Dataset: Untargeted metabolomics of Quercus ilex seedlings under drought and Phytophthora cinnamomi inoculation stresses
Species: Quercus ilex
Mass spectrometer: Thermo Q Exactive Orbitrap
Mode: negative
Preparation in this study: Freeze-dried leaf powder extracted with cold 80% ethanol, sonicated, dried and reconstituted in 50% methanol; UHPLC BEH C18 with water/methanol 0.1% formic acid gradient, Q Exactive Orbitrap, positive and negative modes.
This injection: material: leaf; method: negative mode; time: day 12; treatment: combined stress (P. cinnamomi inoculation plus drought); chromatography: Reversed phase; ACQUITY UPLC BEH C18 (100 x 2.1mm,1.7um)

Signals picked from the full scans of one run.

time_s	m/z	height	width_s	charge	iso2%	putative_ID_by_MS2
389	219.0636	1.0e7	3	1	-	C10H12NaO4-
389	429.1762	9.7e6	4	1	-
390	187.0974	9.2e6	4	1	-	Azelaic acid, C9H16O4 [M-H]-
390	447.0931	5.6e6	3	1	-
391	377.1814	1.7e7	7	1	3	C17H29O9-
391	431.1920	1.1e7	3	1	-
391	499.1797	1.1e7	4	1	-
392	468.2323	6.1e6	4	1	-
393	723.5035	2.7e8	3	1	10
393	791.4897	3.2e7	4	1	12
393	713.4733	1.2e7	6	1	36
393	775.4735	1.0e7	4	1	12
393	445.1688	9.2e6	6	1	3	C18H30NaO11-
393	80.3908	6.9e6	3	-	-
394	287.1500	4.4e7	4	1	2	C14H23O6-
394	183.1025	2.5e7	3	1	-
394	809.4481	7.3e6	6	1	16
394	309.1317	4.8e6	4	1	-	C14H22NaO6-
395	489.1037	7.2e6	4	1	-
395	645.2761	5.0e6	3	1	8	C30H45O15-
396	385.1865	8.5e6	4	1	-
396	130.9440	5.4e6	4	-	-
397	571.2391	4.3e6	4	1	-	C27H39O13-
399	487.1457	1.4e7	4	1	6	C21H27O13-
399	507.2441	7.3e6	4	1	-	C23H39O12-
402	585.2339	1.2e7	4	1	-
402	489.1037	9.9e6	4	1	4
402	164.9568	6.3e6	15	-	-
402	130.9440	5.9e6	6	-	-
402	384.9349	5.6e6	15	-	-
403	91.0036	5.2e6	31	-	-
404	199.0975	3.7e7	4	1	-	C10H15O4-
404	155.1076	1.4e7	4	1	-
404	497.1663	9.0e6	4	1	-	C23H29O12-
404	221.0793	6.9e6	4	1	-	C10H14NaO4-
404	130.9440	6.2e6	5	-	-
405	100.9335	1.1e7	14	-	-
405	243.1236	1.1e7	4	1	-	C12H19O5-
407	509.2233	1.1e7	4	1	-	C22H37O13-
407	517.1921	1.4e7	3	1	-	C23H33O13-
409	836.5885	1.8e8	4	1	14
409	904.5738	1.4e7	4	1	15
409	491.2837	8.2e6	4	1	5
409	423.2962	6.7e6	4	1	4	C21H43O8-
409	826.5577	6.3e6	5	1	41
409	888.5578	6.2e6	4	1	15
410	377.1813	7.9e6	4	1	-	C17H29O9-
410	445.1689	6.3e6	3	1	-
411	185.1181	6.3e6	4	1	-
412	248.9603	1.0e8	144	1	1	C4F6NaO4-
412	477.2339	7.5e6	4	1	-	C22H37O11-
412	113.9887	7.1e6	40	-	-
412	585.2338	4.8e6	3	1	-
413	431.1920	5.4e6	11	1	3	C20H31O10-
414	509.2234	1.7e7	4	1	-	C22H37O13-
416	553.2286	6.0e6	3	1	-	C27H37O12-
417	505.1932	7.8e7	4	1	5	C22H33O13-
417	113.9887	7.2e6	6	-	-
419	271.0611	5.0e6	4	-	-
419	523.2184	4.7e6	4	1	-
420	377.1814	8.9e6	4	1	4	C17H29O9-
420	130.9440	7.1e6	9	-	-
422	949.6707	3.6e7	3	1	17
422	573.1797	2.1e7	3	1	-	C23H34NaO15-
423	521.2021	2.5e7	4	1	5	C26H33O11-
423	507.2083	2.3e7	4	1	-
423	567.2079	1.5e7	4	1	7	C27H35O13-
423	635.1954	6.9e6	4	1	6	C28H34F3O13-
423	575.1958	6.3e6	4	1	-
423	423.2962	6.0e6	8	1	3	C21H43O8-
423	491.2837	6.0e6	7	1	4
424	166.9936	5.5e6	144	-	-
426	519.2077	1.6e7	4	1	-	C23H35O13-
426	183.1024	1.0e7	4	1	-	C10H15O3-
426	569.2598	8.8e6	4	1	-
426	491.1922	2.4e7	4	1	4
426	116.9284	1.9e7	31	-	-
426	537.1973	8.4e6	4	1	-	C26H33O12-
426	113.9887	7.2e6	13	-	-
426	605.1847	6.9e6	4	1	6	C27H32F3O12-
427	267.1237	2.1e7	3	1	-
427	481.1713	9.3e6	3	1	-	C23H29O11-
427	623.1404	6.8e6	4	1	8
430	477.1977	3.2e7	4	1	4	C21H33O12-
430	545.1847	6.8e6	4	1	-	C22H34NaO14-
430	593.1296	4.2e6	3	1	8
431	567.3381	7.2e6	3	1	-	C27H51O12-
434	491.2135	2.6e7	5	1	5	C22H35O12-
434	559.2003	5.9e6	5	1	-	C23H36NaO14-
435	535.2027	8.0e6	4	1	-	C23H35O14-
436	629.1866	4.9e6	4	1	8
437	384.9350	8.4e6	19	1	2
437	113.9887	6.7e6	4	-	-
437	521.2236	4.4e6	4	1	12
437	407.3011	4.2e6	4	1	-
438	493.2292	1.8e7	4	1	4	C22H37O12-
440	164.9568	5.9e6	32	-	-
441	625.2861	7.8e6	4	1	-	C31H45O13-
442	595.2755	1.5e7	4	1	7
443	507.2078	6.8e8	4	1	5
443	575.1956	9.9e7	4	1	6
443	559.1791	2.1e7	4	1	6
443	497.1794	1.0e7	4	1	33
443	593.1537	7.8e6	4	1	12
443	461.2028	7.8e6	4	1	-	C21H33O11-
443	969.4180	5.7e6	3	1	16
444	643.1828	4.4e6	6	1	10
444	491.2134	2.7e7	6	1	4	C22H35O12-
444	559.2005	1.2e7	6	1	5
448	493.2294	8.3e7	4	1	5	C22H37O12-
448	561.2160	3.0e7	4	1	5
448	447.2223	6.2e6	4	1	5	C21H35O10-
449	269.1393	1.1e7	4	1	-	C14H21O5-
450	405.2854	5.4e6	4	1	-
450	373.1500	5.1e6	4	1	-	C17H25O9-
451	185.1181	9.0e7	4	1	-
451	253.1056	1.2e7	4	1	-
451	479.1556	4.9e6	4	1	-	C23H27O11-
451	321.0928	4.8e6	4	1	-
452	113.9887	7.5e6	22	-	-
454	521.2234	1.8e7	4	1	5
456	635.1401	8.1e6	3	1	10
457	493.2290	1.5e7	13	1	5	C22H37O12-
457	599.2342	6.3e6	4	1	-
458	130.9440	8.9e6	36	-	-
459	267.1236	6.1e6	4	1	-
462	375.1657	4.7e6	4	1	-
462	569.2235	1.2e7	3	1	7
463	113.9887	7.4e6	11	-	-
467	269.1757	8.8e6	4	1	-
467	569.2235	8.2e6	3	1	-
467	405.2854	5.2e6	5	1	-
469	520.9094	4.6e6	64	-	-
471	461.2391	5.6e6	4	1	-	C22H37O10-
471	100.9335	1.8e7	49	-	-
471	469.2288	5.4e6	4	1	-	2-octoxy-6-[[(2S,3R,4S,5R)-3,4,5-trihydroxyoxan-2-yl]oxymethyl]oxane-3,4,5-triol, C19H36O10 [M+HCOO]-
472	96.9696	1.8e7	4	-	-
475	130.9440	1.1e7	7	-	-
476	96.9695	2.0e7	11	-	-
476	113.9887	7.5e6	9	-	-
479	407.3012	1.4e7	5	1	4
481	479.1557	4.2e6	3	1	-	C23H27O11-
484	327.2174	1.1e7	4	1	-
484	242.1761	1.1e7	3	1	-
488	695.4006	6.5e6	5	1	10	C37H59O12-
488	357.2644	4.3e6	3	1	4	C20H37O5-
492	130.9440	1.1e7	19	-	-
493	113.9887	7.6e6	10	-	-
497	405.2854	6.5e6	3	1	-
499	130.9440	1.2e7	7	-	-
501	331.2487	1.2e7	4	1	-	C18H35O5-
502	695.4010	3.9e7	4	1	10
502	763.3883	1.2e7	4	1	11
502	329.2331	9.4e6	3	1	-
502	693.3850	7.0e6	4	1	-	C37H57O12-
504	110.9757	4.2e6	15	-	-
507	110.9757	4.3e6	6	-	-
510	100.9335	2.1e7	38	-	-
515	96.9696	1.7e7	4	-	-
515	113.9887	8.1e6	20	-	-
515	110.9757	4.7e6	7	-	-
517	823.1877	6.3e6	3	1	16
519	293.1757	5.5e6	3	1	-
519	130.9440	1.3e7	22	-	-
520	116.9284	2.3e7	144	-	-
521	96.9696	1.7e7	4	-	-
522	391.3063	7.4e6	5	1	4
526	823.1878	6.9e6	3	1	15
526	313.0716	5.6e6	4	1	-
527	110.9757	4.6e6	10	-	-
528	113.9887	8.3e6	9	-	-
531	130.9440	1.3e7	5	-	-
532	389.2906	4.8e6	4	1	-
534	130.9440	1.6e7	13	-	-
534	110.9757	5.1e6	7	-	-
535	100.9335	2.8e7	28	-	-
543	113.9887	8.2e6	22	-	-
543	110.9757	5.1e6	9	-	-
544	394.2959	1.8e7	4	1	3
546	559.2756	5.1e6	7	1	-	C27H43O12-
547	110.9757	4.9e6	4	-	-
547	561.2916	4.3e6	6	1	6	C27H45O12-
551	130.9440	1.4e7	7	-	-
551	110.9757	5.0e6	6	-	-
551	100.9335	2.6e7	15	-	-
557	100.9335	2.7e7	4	-	-
558	341.2694	6.3e6	3	1	-	C20H37O4-
559	110.9757	5.0e6	9	-	-
562	269.1311	4.5e6	3	1	-	C14H22O3P-
564	96.9695	1.6e7	47	-	-
564	533.3480	7.2e6	3	1	7	C31H49O7-
564	487.3426	7.2e6	3	1	7
564	341.2694	5.2e6	4	1	-
568	100.9335	2.7e7	19	-	-
568	130.9440	1.5e7	3	-	-
577	113.9887	8.6e6	35	-	-
577	110.9757	5.4e6	12	-	-
583	293.2123	2.6e7	3	1	2
583	361.1994	4.4e6	3	1	-	C19H30NaO5-
585	110.9757	5.2e6	6	-	-
587	116.9284	1.7e7	6	-	-
588	130.9440	1.6e7	18	-	-
588	250.1447	1.2e7	3	-	-
589	100.9336	2.8e7	4	-	-
590	110.9757	5.1e6	5	-	-
594	130.9440	1.5e7	4	-	-
594	297.1527	1.1e7	7	1	4
594	113.9887	8.4e6	10	-	-
600	100.9335	3.0e7	13	-	-
600	130.9440	1.6e7	7	-	-
601	721.3651	3.2e7	3	1	10
601	113.9887	8.2e6	4	-	-
601	789.3525	7.7e6	2	1	11
601	110.9757	5.4e6	10	-	-
603	130.9440	1.7e7	9	-	-
605	110.9757	5.4e6	3	-	-
606	562.3146	6.4e6	3	1	-	C27H49NO9P-
607	721.3650	2.3e7	3	1	9
607	113.9887	8.3e6	11	-	-
607	789.3525	6.3e6	3	1	-
607	166.9936	4.8e6	14	-	-
607	297.2433	2.0e7	3	1	-
607	471.3476	1.3e7	3	1	-
607	353.1755	6.8e6	2	1	-	C22H25O4-
607	539.3350	4.8e6	3	-	-	C31H48NaO6-
607	517.3530	4.4e6	3	-	-	C31H49O6-
610	265.1479	4.5e7	3	1	4	C12H26O4S [M-H]-
611	559.3124	6.1e7	3	1	7
611	100.9335	3.0e7	8	-	-
611	627.2995	1.4e7	3	1	8
611	115.9205	6.2e6	260	-	-
612	562.3147	8.4e6	3	1	-
613	297.1527	6.2e6	7	-	-
615	311.1685	1.7e7	15	1	4
616	559.3123	5.2e7	3	1	6
616	627.2995	1.2e7	3	1	-
616	723.3804	5.6e6	3	1	-
617	110.9757	5.2e6	7	-	-
621	110.9757	5.1e6	6	-	-
625	561.3276	8.6e6	3	1	-
625	699.3804	6.2e6	2	1	-
629	561.3276	5.9e6	2	1	-
629	110.9757	5.0e6	11	-	-
629	100.9335	3.1e7	14	-	-
631	309.1740	1.4e7	3	1	-
631	699.3803	5.2e6	3	1	-
634	393.1715	6.6e6	17	1	2	C19H30NaO5S-
635	325.1842	6.5e7	16	1	4	C18H29O3S-
635	311.1685	1.3e7	8	1	4	C17H27O3S-
635	566.3459	6.7e6	3	1	-	C27H53NO9P-
636	540.3303	7.6e6	2	1	-	LPC 16:0, C24H50NO7P [M+HCOO]-
638	455.3528	6.8e6	2	-	-
640	130.9440	1.6e7	6	-	-
641	566.3459	4.2e6	3	-	-
642	353.2000	7.7e6	4	1	4
647	339.1995	4.6e6	18	1	5
648	113.9887	1.0e7	41	-	-
648	110.9757	5.7e6	10	-	-
648	397.2262	4.2e6	4	1	-
653	130.9440	1.6e7	7	-	-
658	100.9335	2.7e7	6	-	-
660	100.9335	2.8e7	9	-	-
660	113.9887	6.9e6	7	-	-
665	130.9440	1.6e7	22	-	-
665	377.2725	7.4e6	5	1	4
665	113.9887	6.8e6	26	-	-
665	481.2570	4.9e6	4	1	4	LPG 16:1, C22H43O9P [M-H]-
669	293.1792	1.1e7	5	1	4	C14H29O4S-
674	116.9284	4.9e6	7	-	-
675	100.9335	2.6e7	20	-	-
684	96.9695	1.7e7	39	-	-
688	96.9695	1.8e7	4	-	-
688	130.9440	1.3e7	5	-	-
692	100.9336	2.3e7	8	-	-
692	113.9887	6.2e6	4	-	-
693	96.9695	1.9e7	6	-	-
699	96.9695	2.0e7	6	-	-
699	130.9440	1.3e7	15	-	-
699	113.9887	6.0e6	15	-	-
703	339.1995	4.5e6	15	1	4
705	520.9097	5.2e6	142	-	-
707	100.9335	2.1e7	3	-	-
707	384.9351	1.1e7	183	-	-
710	113.9887	6.2e6	11	-	-
711	100.9335	2.3e7	30	-	-
711	316.9477	2.0e7	154	1	-
716	96.9695	2.4e7	3	-	-
717	452.9226	8.0e6	143	1	-
719	509.2879	4.8e6	6	1	5
729	96.9695	2.6e7	15	-	-
730	130.9440	1.3e7	27	-	-
730	519.4051	4.2e6	3	1	-	C32H55O5-
731	158.9784	7.0e6	64	-	-
735	446.9056	5.3e6	147	-	-
735	514.8927	4.6e6	142	-	-
746	158.9784	7.9e6	11	-	-
753	110.9757	4.2e6	7	-	-
757	158.9784	8.2e6	11	-	-
758	113.9887	7.3e6	37	-	-
760	110.9757	4.7e6	7	-	-
761	130.9440	9.9e6	32	-	-
765	390.9011	5.2e6	108	-	-
765	180.9730	2.1e7	205	1	-
765	110.9757	4.8e6	5	-	-
769	158.9784	9.6e6	28	-	-
769	110.9757	4.8e6	4	-	-
770	322.9135	7.8e6	111	-	-
772	254.9263	1.0e7	111	-	-
772	232.9443	7.4e6	117	-	-
778	110.9757	5.1e6	8	-	-
781	378.9181	7.7e6	151	-	-
783	242.9433	1.6e7	128	1	2
783	310.9308	9.8e6	147	1	2
783	316.8966	4.6e6	58	-	-
784	174.9559	4.7e7	17	1	1
785	110.9757	6.6e6	7	-	-
785	248.9093	6.1e6	18	-	-
785	304.9137	4.7e6	14	1	-
787	78.9589	4.6e6	5	-	-
788	113.9887	9.5e6	20	-	-
789	192.9933	8.3e6	7	1	-
789	206.9726	4.5e6	7	1	-
790	96.9695	5.6e7	48	-	-
792	130.9440	9.1e6	6	-	-
792	226.9274	8.2e6	15	1	2
792	197.9630	7.8e6	6	1	-
792	325.1839	4.9e6	6	1	5
792	166.9936	4.4e6	6	-	-
793	112.9854	1.7e9	4	-	-
793	248.0797	5.5e6	4	2	-
794	164.9270	4.8e6	5	-	-
795	212.9106	9.9e6	5	-	-
795	110.9757	1.6e8	4	1	13
795	170.8331	3.4e7	4	-	-
795	134.8945	2.2e7	4	-	-
795	168.8360	2.2e7	3	-	-
795	172.8297	1.6e7	4	1	35
795	136.8914	6.6e6	4	-	-
795	154.9281	5.7e6	4	-	-
795	230.9343	5.4e6	3	-	-
796	112.9854	2.4e9	4	1	-
796	226.9784	2.1e8	4	1	1	C4HF6O4-
796	210.9623	2.1e7	5	1	-
796	78.9589	6.9e6	10	-	-
796	125.0006	6.9e6	5	-	-	Dimethyl phosphate, C2H7O4P [M-H]-
797	96.9695	1.2e8	8	-	-
799	116.9284	1.7e7	13	-	-
800	96.9695	1.5e8	15	1	-
800	78.9590	1.5e7	4	-	-
802	221.9467	6.2e6	16	-	-
806	78.9590	1.4e7	8	-	-
811	78.9590	1.3e7	5	-	-
811	247.8577	4.9e6	51	-	-
814	91.0036	4.9e6	26	-	-
820	96.9695	1.2e8	7	-	-
821	96.9601	1.2e7	16	-	-
829	96.9695	1.1e8	8	-	-
829	78.9590	1.0e7	9	-	-
835	78.9590	9.2e6	3	-	-
837	78.9590	8.9e6	2	-	-
841	96.9601	1.2e7	36	-	-
841	78.9590	9.5e6	15	-	-
841	113.9887	5.6e6	28	-	-
842	91.0036	5.3e6	34	-	-
843	116.9284	1.2e7	29	-	-
851	96.9695	1.0e8	16	-	-
856	78.9590	9.1e6	10	-	-
856	113.9887	5.8e6	11	-	-
856	96.9695	1.0e8	7	-	-
860	96.9601	8.9e6	26	-	-
863	96.9695	9.4e7	15	-	-
863	78.9590	8.3e6	8	-	-
869	78.9589	8.0e6	4	-	-
869	113.9887	6.3e6	18	-	-
882	78.9590	7.6e6	6	-	-
883	96.9695	8.6e7	10	-	-
884	116.9284	1.4e7	29	-	-
884	113.9887	6.2e6	12	-	-
884	78.9590	7.9e6	7	-	-
887	96.9695	8.4e7	8	-	-
887	116.9284	1.4e7	6	-	-
890	96.9601	6.8e6	11	-	-
895	113.9887	5.6e6	6	-	-
